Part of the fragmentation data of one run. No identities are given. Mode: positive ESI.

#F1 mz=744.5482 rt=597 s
|| ProductMz || I ||
|| 603.5298 || 100 ||
|| 184.0712 || 65 ||
|| 604.5319 || 41 ||
|| 741.4922 || 33 ||
|| 741.8239 || 25 ||
|| 605.5381 || 25 ||
|| 742.1511 || 24 ||
|| 742.5266 || 22 ||
|| 146.9804 || 22 ||
|| 683.4655 || 19 ||
|| 164.0069 || 12 ||
|| 537.4817 || 12 ||
|| 684.4853 || 10 ||
|| 578.5210 || 10 ||
|| 559.4705 || 10 ||
|| 265.2492 || 8 ||
|| 86.0950 || 8 ||
|| 339.2828 || 7 ||
|| 120.9623 || 6 ||
|| 308.2937 || 5 ||
|| 600.4951 || 5 ||
|| 698.4763 || 5 ||
|| 97.1016 || 5 ||
|| 135.1141 || 5 ||
|| 682.4628 || 4 ||
|| 149.1307 || 4 ||
|| 606.5355 || 4 ||
|| 247.2338 || 4 ||

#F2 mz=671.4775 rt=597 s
|| ProductMz || I ||
|| 671.4807 || 100 ||
|| 311.2862 || 11 ||
|| 333.2018 || 11 ||
|| 648.7626 || 7 ||
|| 283.2597 || 6 ||
|| 339.2827 || 6 ||
|| 649.0943 || 4 ||
|| 669.6210 || 4 ||
|| 389.2196 || 4 ||
|| 669.4666 || 4 ||
|| 334.2020 || 4 ||
|| 668.4907 || 3 ||
|| 335.2083 || 3 ||
|| 312.2951 || 3 ||
|| 391.2407 || 3 ||
|| 90.9770 || 3 ||
|| 668.5975 || 3 ||

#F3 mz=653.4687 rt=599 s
|| ProductMz || I ||
|| 653.4694 || 100 ||
|| 283.2600 || 17 ||
|| 297.2764 || 16 ||
|| 311.2899 || 15 ||
|| 317.2034 || 14 ||
|| 269.2444 || 13 ||
|| 373.2291 || 6 ||
|| 298.2769 || 5 ||
|| 650.0976 || 5 ||
|| 284.2604 || 3 ||
|| 650.4335 || 3 ||
|| 651.4200 || 3 ||
|| 270.2420 || 3 ||
|| 337.2761 || 3 ||
|| 318.2112 || 2 ||
|| 649.7603 || 2 ||
|| 317.1570 || 2 ||
|| 650.7468 || 2 ||

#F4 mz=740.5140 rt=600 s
|| ProductMz || I ||
|| 603.5290 || 100 ||
|| 599.4988 || 44 ||
|| 164.0064 || 39 ||
|| 146.9802 || 31 ||
|| 740.5076 || 27 ||
|| 577.5153 || 22 ||
|| 683.4801 || 20 ||
|| 604.5349 || 20 ||
|| 184.0716 || 19 ||
|| 600.4982 || 19 ||
|| 697.4739 || 17 ||
|| 120.9637 || 15 ||
|| 682.4628 || 13 ||
|| 537.4794 || 13 ||
|| 537.5086 || 13 ||
|| 671.4875 || 10 ||
|| 684.4831 || 10 ||
|| 737.1486 || 10 ||
|| 578.5198 || 10 ||
|| 559.4671 || 9 ||
|| 737.4860 || 9 ||
|| 558.4816 || 8 ||
|| 538.4846 || 8 ||
|| 736.8124 || 8 ||
|| 265.2485 || 8 ||
|| 121.1000 || 7 ||
|| 601.4948 || 7 ||
|| 698.4844 || 6 ||

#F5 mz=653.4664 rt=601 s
|| ProductMz || I ||
|| 653.4674 || 100 ||
|| 283.2600 || 43 ||
|| 269.2434 || 27 ||
|| 297.2731 || 23 ||
|| 311.2940 || 17 ||
|| 317.2072 || 15 ||
|| 373.2288 || 11 ||
|| 284.2617 || 9 ||
|| 634.0905 || 8 ||
|| 298.2774 || 7 ||
|| 650.0911 || 6 ||
|| 650.7440 || 6 ||
|| 650.4291 || 5 ||
|| 634.4273 || 5 ||
|| 651.4806 || 5 ||
|| 312.2881 || 4 ||
|| 255.2278 || 4 ||
|| 649.4246 || 4 ||
|| 651.4046 || 4 ||

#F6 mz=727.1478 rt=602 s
|| ProductMz || I ||
|| 184.0705 || 100 ||
|| 727.1469 || 52 ||
|| 687.4029 || 12 ||
|| 723.5453 || 9 ||
|| 146.9786 || 9 ||
|| 148.9943 || 9 ||
|| 724.5548 || 8 ||
|| 339.2846 || 6 ||
|| 725.5562 || 5 ||
|| 361.2706 || 5 ||
|| 523.4612 || 5 ||
|| 725.4984 || 5 ||
|| 688.4119 || 4 ||
|| 669.4473 || 4 ||
|| 685.4361 || 4 ||
|| 599.4950 || 4 ||

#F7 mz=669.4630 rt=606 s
|| ProductMz || I ||
|| 669.4621 || 100 ||
|| 283.2570 || 34 ||
|| 226.9453 || 13 ||
|| 311.2894 || 13 ||
|| 309.2752 || 12 ||
|| 666.5969 || 11 ||
|| 310.2812 || 9 ||
|| 333.2012 || 7 ||
|| 389.2287 || 7 ||
|| 667.9307 || 5 ||
|| 648.7714 || 5 ||
|| 312.2911 || 4 ||
|| 284.2611 || 4 ||
|| 622.0280 || 4 ||

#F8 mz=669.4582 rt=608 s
|| ProductMz || I ||
|| 669.4606 || 100 ||
|| 283.2603 || 34 ||
|| 311.2901 || 17 ||
|| 226.9467 || 14 ||
|| 666.5925 || 14 ||
|| 309.2731 || 12 ||
|| 667.5946 || 9 ||
|| 389.2205 || 7 ||
|| 158.9606 || 7 ||
|| 284.2648 || 7 ||
|| 333.1999 || 6 ||
|| 129.9891 || 5 ||

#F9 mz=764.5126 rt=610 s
|| ProductMz || I ||
|| 623.4970 || 100 ||
|| 184.0702 || 64 ||
|| 624.5027 || 42 ||
|| 761.1662 || 18 ||
|| 625.5070 || 16 ||
|| 164.0066 || 15 ||
|| 761.5053 || 13 ||
|| 760.8310 || 10 ||
|| 185.0747 || 9 ||
|| 354.2778 || 8 ||
|| 762.4941 || 8 ||
|| 761.8355 || 7 ||
|| 120.9655 || 7 ||
|| 627.5294 || 7 ||
|| 239.2344 || 6 ||
|| 603.5319 || 5 ||
|| 723.4806 || 5 ||
|| 95.0849 || 5 ||
|| 624.4470 || 5 ||
|| 385.2697 || 4 ||
|| 313.2710 || 4 ||
|| 626.5119 || 4 ||
|| 146.9803 || 4 ||
|| 145.0993 || 3 ||
|| 131.0847 || 3 ||
|| 123.1164 || 3 ||

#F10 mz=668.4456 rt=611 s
|| ProductMz || I ||
|| 668.4416 || 100 ||
|| 283.2594 || 32 ||
|| 309.2751 || 21 ||
|| 226.9486 || 16 ||
|| 311.2930 || 8 ||
|| 312.2939 || 6 ||
|| 158.9612 || 5 ||
|| 284.2642 || 5 ||
|| 90.9786 || 4 ||
|| 666.5805 || 4 ||
|| 310.2917 || 4 ||

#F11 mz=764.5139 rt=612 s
|| ProductMz || I ||
|| 623.4963 || 100 ||
|| 624.5001 || 56 ||
|| 184.0714 || 48 ||
|| 625.5062 || 17 ||
|| 761.1667 || 17 ||
|| 313.2665 || 10 ||
|| 761.5024 || 10 ||
|| 164.0069 || 10 ||
|| 723.4894 || 8 ||
|| 760.8383 || 7 ||
|| 120.9653 || 7 ||
|| 185.0721 || 6 ||
|| 603.5279 || 5 ||
|| 239.2310 || 5 ||
|| 762.4904 || 5 ||
|| 761.8372 || 4 ||
|| 355.2816 || 4 ||
|| 761.5845 || 4 ||
|| 385.2692 || 4 ||
|| 282.2764 || 4 ||
|| 626.5104 || 4 ||
|| 105.0706 || 4 ||
|| 119.0842 || 4 ||
|| 386.2732 || 3 ||
|| 121.1006 || 3 ||
|| 604.5360 || 3 ||
|| 145.1001 || 3 ||
|| 146.9807 || 3 ||

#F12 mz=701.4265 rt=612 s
|| ProductMz || I ||
|| 701.4240 || 100 ||
|| 699.5071 || 42 ||
|| 184.0704 || 26 ||
|| 698.4691 || 17 ||
|| 226.9470 || 16 ||
|| 697.7913 || 8 ||
|| 698.1390 || 7 ||
|| 698.5660 || 6 ||
|| 158.9659 || 5 ||
|| 697.4597 || 5 ||

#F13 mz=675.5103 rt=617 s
|| ProductMz || I ||
|| 675.5105 || 100 ||
|| 673.4985 || 19 ||
|| 335.2155 || 12 ||
|| 653.4278 || 8 ||
|| 391.2449 || 7 ||
|| 265.9559 || 6 ||
|| 672.7780 || 5 ||
|| 184.0698 || 4 ||
|| 654.1105 || 4 ||
|| 672.1972 || 4 ||

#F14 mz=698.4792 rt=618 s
|| ProductMz || I ||
|| 698.4803 || 100 ||
|| 226.9476 || 26 ||
|| 311.2888 || 8 ||
|| 359.2156 || 6 ||
|| 158.9608 || 4 ||

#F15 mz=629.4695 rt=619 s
|| ProductMz || I ||
|| 629.4710 || 100 ||
|| 558.4787 || 16 ||
|| 317.2033 || 13 ||
|| 559.4921 || 10 ||
|| 373.2326 || 8 ||
|| 283.2641 || 6 ||
|| 589.4509 || 4 ||
|| 374.2316 || 4 ||
|| 313.2766 || 3 ||
|| 255.2305 || 3 ||

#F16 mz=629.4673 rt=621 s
|| ProductMz || I ||
|| 629.4677 || 100 ||
|| 317.2058 || 15 ||
|| 373.2283 || 10 ||
|| 158.9651 || 7 ||
|| 226.9475 || 5 ||
|| 558.4823 || 5 ||
|| 313.2694 || 4 ||
|| 585.5275 || 3 ||
|| 283.2637 || 2 ||

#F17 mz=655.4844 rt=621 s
|| ProductMz || I ||
|| 655.4843 || 100 ||
|| 283.2616 || 15 ||
|| 297.2740 || 10 ||
|| 311.2908 || 10 ||
|| 317.2033 || 10 ||
|| 653.7697 || 9 ||
|| 653.4334 || 8 ||
|| 269.2422 || 6 ||
|| 373.2307 || 4 ||
|| 226.9449 || 3 ||
|| 298.2794 || 3 ||
|| 312.2933 || 3 ||
|| 319.2212 || 3 ||
|| 284.2645 || 2 ||
|| 218.9171 || 2 ||
|| 318.2052 || 2 ||
|| 158.9610 || 2 ||
|| 216.9204 || 2 ||

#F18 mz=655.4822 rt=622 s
|| ProductMz || I ||
|| 655.4845 || 100 ||
|| 317.2038 || 19 ||
|| 283.2591 || 13 ||
|| 297.2750 || 11 ||
|| 653.7667 || 10 ||
|| 653.4393 || 7 ||
|| 311.2886 || 7 ||
|| 373.2323 || 5 ||
|| 298.2770 || 5 ||
|| 339.2859 || 5 ||
|| 269.2465 || 5 ||
|| 318.2051 || 4 ||
|| 284.2685 || 4 ||
|| 255.2319 || 3 ||
|| 374.2259 || 3 ||
|| 226.9479 || 3 ||

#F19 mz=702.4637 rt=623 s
|| ProductMz || I ||
|| 702.4658 || 100 ||
|| 699.4045 || 83 ||
|| 699.5077 || 77 ||
|| 700.4130 || 53 ||
|| 698.9798 || 49 ||
|| 226.9476 || 46 ||
|| 700.5110 || 34 ||
|| 184.0713 || 17 ||
|| 158.9614 || 16 ||
|| 699.9764 || 13 ||
|| 362.9252 || 8 ||
|| 698.4944 || 8 ||

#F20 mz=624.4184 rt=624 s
|| ProductMz || I ||
|| 622.0225 || 100 ||
|| 540.0004 || 10 ||
|| 477.9826 || 4 ||
|| 558.0096 || 3 ||

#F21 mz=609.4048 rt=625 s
|| ProductMz || I ||
|| 609.4085 || 100 ||
|| 283.2574 || 7 ||
|| 200.9508 || 6 ||
|| 158.9636 || 5 ||

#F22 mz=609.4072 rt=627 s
|| ProductMz || I ||
|| 609.4077 || 100 ||
|| 129.9887 || 8 ||
|| 563.3755 || 6 ||
|| 265.9556 || 5 ||

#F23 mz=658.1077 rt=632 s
|| ProductMz || I ||
|| 658.1090 || 100 ||
|| 655.4883 || 23 ||
|| 283.2603 || 15 ||
|| 656.4918 || 13 ||
|| 297.2770 || 11 ||
|| 317.2036 || 9 ||
|| 655.5687 || 6 ||
|| 312.3019 || 6 ||

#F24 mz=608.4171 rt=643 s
|| ProductMz || I ||
|| 608.4157 || 100 ||
|| 226.9484 || 16 ||
|| 129.9854 || 11 ||
|| 265.9588 || 9 ||
|| 158.9619 || 4 ||
|| 200.9494 || 4 ||
|| 197.9703 || 3 ||
|| 90.9773 || 3 ||
|| 605.4203 || 3 ||
|| 605.3713 || 3 ||
|| 283.2595 || 3 ||
|| 311.3033 || 3 ||
|| 606.4058 || 3 ||

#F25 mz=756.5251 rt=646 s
|| ProductMz || I ||
|| 756.5242 || 100 ||
|| 184.0702 || 85 ||
|| 226.9487 || 29 ||
|| 712.3785 || 20 ||
|| 216.9204 || 11 ||
|| 361.2697 || 7 ||
|| 362.2750 || 6 ||
|| 90.9762 || 6 ||
|| 754.4816 || 5 ||
|| 713.3713 || 5 ||

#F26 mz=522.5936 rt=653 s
|| ProductMz || I ||
|| 522.5938 || 100 ||
|| 264.2656 || 14 ||
|| 265.2711 || 4 ||
|| 270.3141 || 3 ||
|| 282.2764 || 2 ||
|| 252.2670 || 1 ||
|| 520.5750 || 1 ||
|| 283.2732 || 1 ||
|| 252.8717 || 1 ||
|| 184.8912 || 1 ||
|| 216.9193 || 1 ||

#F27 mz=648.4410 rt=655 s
|| ProductMz || I ||
|| 648.4368 || 100 ||
|| 226.9493 || 11 ||
|| 216.9205 || 7 ||
|| 129.9834 || 5 ||
|| 645.4697 || 5 ||
|| 200.9503 || 5 ||

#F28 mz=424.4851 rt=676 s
|| ProductMz || I ||
|| 424.4862 || 100 ||
|| 158.9652 || 11 ||
|| 90.9791 || 6 ||
|| 85.1021 || 5 ||

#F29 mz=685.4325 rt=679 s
|| ProductMz || I ||
|| 685.4327 || 100 ||

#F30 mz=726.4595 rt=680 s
|| ProductMz || I ||
|| 685.4321 || 100 ||
|| 686.4363 || 49 ||
|| 687.4390 || 11 ||

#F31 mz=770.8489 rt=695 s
|| ProductMz || I ||
|| 226.9494 || 100 ||
|| 362.9262 || 21 ||
|| 158.9640 || 19 ||
|| 430.9151 || 13 ||
|| 294.9406 || 12 ||
|| 184.0717 || 10 ||
|| 265.9587 || 7 ||
|| 227.9535 || 6 ||
|| 727.4700 || 5 ||
|| 90.9761 || 4 ||
|| 164.0046 || 4 ||

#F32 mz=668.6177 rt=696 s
|| ProductMz || I ||
|| 283.2610 || 100 ||
|| 311.2928 || 84 ||
|| 668.6172 || 43 ||
|| 312.2971 || 24 ||
|| 284.2635 || 22 ||
|| 226.9508 || 21 ||
|| 158.9640 || 13 ||
|| 90.9779 || 5 ||
|| 313.2947 || 4 ||
|| 265.9603 || 3 ||
|| 284.2251 || 3 ||

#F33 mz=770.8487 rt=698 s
|| ProductMz || I ||
|| 226.9497 || 100 ||
|| 362.9277 || 20 ||
|| 158.9639 || 20 ||
|| 184.0733 || 18 ||
|| 265.9626 || 14 ||
|| 430.9159 || 11 ||
|| 294.9372 || 9 ||
|| 90.9785 || 8 ||
|| 626.5237 || 4 ||
|| 227.9520 || 4 ||
|| 727.4655 || 4 ||
|| 146.9819 || 4 ||
|| 385.2751 || 4 ||

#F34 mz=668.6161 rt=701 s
|| ProductMz || I ||
|| 311.2924 || 100 ||
|| 283.2611 || 93 ||
|| 668.6151 || 52 ||
|| 284.2639 || 22 ||
|| 312.2961 || 22 ||
|| 226.9499 || 20 ||
|| 158.9637 || 10 ||
|| 666.7924 || 4 ||
|| 265.9599 || 4 ||
|| 90.9789 || 4 ||

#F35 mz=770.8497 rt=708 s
|| ProductMz || I ||
|| 226.9504 || 100 ||
|| 158.9637 || 22 ||
|| 362.9255 || 21 ||
|| 430.9142 || 15 ||
|| 294.9362 || 8 ||
|| 184.0709 || 7 ||
|| 265.9604 || 5 ||
|| 227.9540 || 5 ||
|| 498.8937 || 4 ||
|| 727.4811 || 4 ||
|| 164.0053 || 3 ||
|| 768.5331 || 3 ||

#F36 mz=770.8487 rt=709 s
|| ProductMz || I ||
|| 226.9496 || 100 ||
|| 362.9250 || 21 ||
|| 158.9642 || 17 ||
|| 430.9122 || 15 ||
|| 184.0709 || 14 ||
|| 265.9653 || 9 ||
|| 294.9377 || 6 ||
|| 227.9511 || 6 ||
|| 90.9756 || 4 ||
|| 498.8953 || 4 ||
|| 129.9876 || 3 ||

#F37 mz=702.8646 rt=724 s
|| ProductMz || I ||
|| 226.9509 || 100 ||
|| 158.9633 || 33 ||
|| 339.2880 || 26 ||
|| 362.9246 || 14 ||
|| 364.2657 || 7 ||
|| 90.9779 || 7 ||
|| 294.9382 || 5 ||
|| 184.0729 || 5 ||
|| 561.5273 || 4 ||
|| 340.2958 || 4 ||
|| 279.2667 || 4 ||

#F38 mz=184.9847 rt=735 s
|| ProductMz || I ||
|| 116.9725 || 100 ||
|| 113.9640 || 54 ||
|| 97.9691 || 45 ||
|| 131.9736 || 37 ||
|| 118.9678 || 26 ||
|| 117.9797 || 17 ||
|| 136.9532 || 16 ||
|| 126.9674 || 16 ||
|| 118.9436 || 14 ||
|| 115.9792 || 10 ||
|| 102.9567 || 7 ||
|| 159.9698 || 6 ||
|| 127.9778 || 5 ||
|| 119.9749 || 4 ||
|| 90.9489 || 4 ||
|| 128.9398 || 4 ||
|| 128.9633 || 4 ||
|| 141.9599 || 4 ||
|| 148.9607 || 4 ||
|| 72.9400 || 4 ||
|| 57.9413 || 3 ||
|| 98.9714 || 3 ||
|| 139.9889 || 3 ||
|| 55.9390 || 3 ||

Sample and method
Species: Mus musculus
Acquired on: impact
Preparation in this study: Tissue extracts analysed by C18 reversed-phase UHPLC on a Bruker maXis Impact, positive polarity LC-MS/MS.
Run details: material: uterus; method: C18 RP-UHPLC positive maXis Impact; treatment: Candida colonization
Repository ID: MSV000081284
